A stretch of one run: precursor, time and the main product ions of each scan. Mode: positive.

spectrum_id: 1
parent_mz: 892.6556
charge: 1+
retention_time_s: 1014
ms2:
- [824.6666, 100]
- [825.6701, 13]
- [892.6609, 12]
- [765.5950, 7]
- [823.6606, 6]
- [86.0960, 2]
- [481.2293, 2]

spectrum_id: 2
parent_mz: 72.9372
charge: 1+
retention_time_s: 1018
ms2:
- [72.9371, 100]
- [55.9349, 96]
- [46.0655, 20]
- [43.0180, 16]
- [44.0133, 12]
- [56.0507, 10]
- [57.0689, 6]
- [43.0539, 4]
- [43.0313, 2]
- [55.9571, 2]

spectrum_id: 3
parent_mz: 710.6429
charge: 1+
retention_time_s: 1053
ms2:
- [46.0658, 100]
- [369.3510, 51]
- [343.2237, 9]
- [370.3549, 9]
- [135.1155, 6]
- [710.6420, 6]
- [47.0688, 5]
- [161.1276, 4]
- [243.2096, 3]
- [367.3388, 3]
- [453.9937, 2]
- [617.7134, 2]
- [614.7021, 2]

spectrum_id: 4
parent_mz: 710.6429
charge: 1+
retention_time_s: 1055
ms2:
- [46.0657, 100]
- [369.3509, 45]
- [370.3530, 4]
- [692.6190, 3]
- [288.9185, 3]
- [448.8762, 3]
- [244.2049, 2]
- [282.8849, 2]
- [147.1178, 2]
- [149.1304, 2]

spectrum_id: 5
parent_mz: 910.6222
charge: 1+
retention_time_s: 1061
ms2:
- [910.6168, 100]
- [894.3625, 6]
- [322.0369, 6]
- [626.3868, 5]
- [86.0953, 5]
- [248.0626, 5]
- [672.3895, 5]
- [558.2518, 5]
- [278.9969, 5]
- [837.6717, 4]
- [226.9430, 4]
- [650.5124, 4]
- [851.1487, 4]
- [842.5759, 4]
- [72.0799, 3]
- [439.1860, 3]
- [895.6868, 3]
- [430.9107, 3]

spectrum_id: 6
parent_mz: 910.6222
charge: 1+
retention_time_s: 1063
ms2:
- [910.6243, 100]
- [46.9096, 13]
- [558.2480, 12]
- [626.3930, 10]
- [601.5134, 9]
- [837.6843, 8]
- [673.3945, 8]
- [536.3458, 7]
- [806.5443, 6]
- [727.6244, 6]
- [887.0986, 5]
- [781.4814, 5]
- [226.9460, 5]
- [864.6070, 4]
- [672.3862, 4]
- [877.5908, 4]
- [336.9294, 4]
- [841.1378, 4]

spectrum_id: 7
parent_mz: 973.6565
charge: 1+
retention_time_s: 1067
ms2:
- [837.6765, 100]
- [838.6873, 39]
- [973.6522, 17]
- [838.2929, 8]
- [905.6583, 8]
- [381.0166, 7]
- [778.6073, 7]
- [716.6252, 6]
- [906.6675, 6]
- [937.8248, 5]
- [965.1945, 5]
- [900.6488, 3]
- [769.7906, 3]
- [964.6974, 3]
- [779.6136, 2]
- [824.5510, 2]

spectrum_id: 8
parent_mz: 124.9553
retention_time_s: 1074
ms2:
- [51.9382, 100]
- [65.9398, 95]
- [80.0578, 76]
- [83.9281, 71]
- [97.0033, 63]
- [41.0386, 42]
- [66.0163, 32]
- [67.9369, 18]
- [65.9735, 5]

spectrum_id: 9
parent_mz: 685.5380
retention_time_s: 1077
ms2:
- [685.5379, 100]
- [226.9470, 5]
- [282.0512, 5]
- [429.0905, 4]
- [342.0120, 3]
- [597.4846, 2]
- [446.1089, 2]
- [67.0535, 2]
- [520.6426, 1]
- [412.8448, 1]
- [281.0493, 1]
- [369.3497, 1]
- [429.3030, 1]
- [481.8752, 1]
- [334.8162, 1]
- [431.0835, 1]
- [576.8922, 1]
- [428.8388, 1]

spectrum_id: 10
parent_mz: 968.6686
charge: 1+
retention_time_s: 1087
ms2:
- [900.6763, 100]
- [901.6811, 31]
- [968.6666, 28]
- [841.6013, 7]
- [311.2188, 4]
- [226.9508, 3]

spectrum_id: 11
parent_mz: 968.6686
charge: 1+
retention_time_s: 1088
ms2:
- [900.6773, 100]
- [968.6607, 13]
- [901.6805, 13]
- [841.6036, 6]
- [717.6061, 3]
- [46.0666, 3]
- [669.1263, 2]

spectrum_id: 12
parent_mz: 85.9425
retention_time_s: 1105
ms2:
- [57.9344, 100]
- [40.9693, 20]
- [58.0664, 18]
- [56.9351, 16]
- [53.9368, 4]
- [41.0379, 3]
- [69.0655, 3]
- [50.0303, 3]

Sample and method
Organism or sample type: Homo sapiens
MS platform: 6545 Q-TOF LC/MS
Run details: dose: 5 uL injection; method: reversed-phase LC
Data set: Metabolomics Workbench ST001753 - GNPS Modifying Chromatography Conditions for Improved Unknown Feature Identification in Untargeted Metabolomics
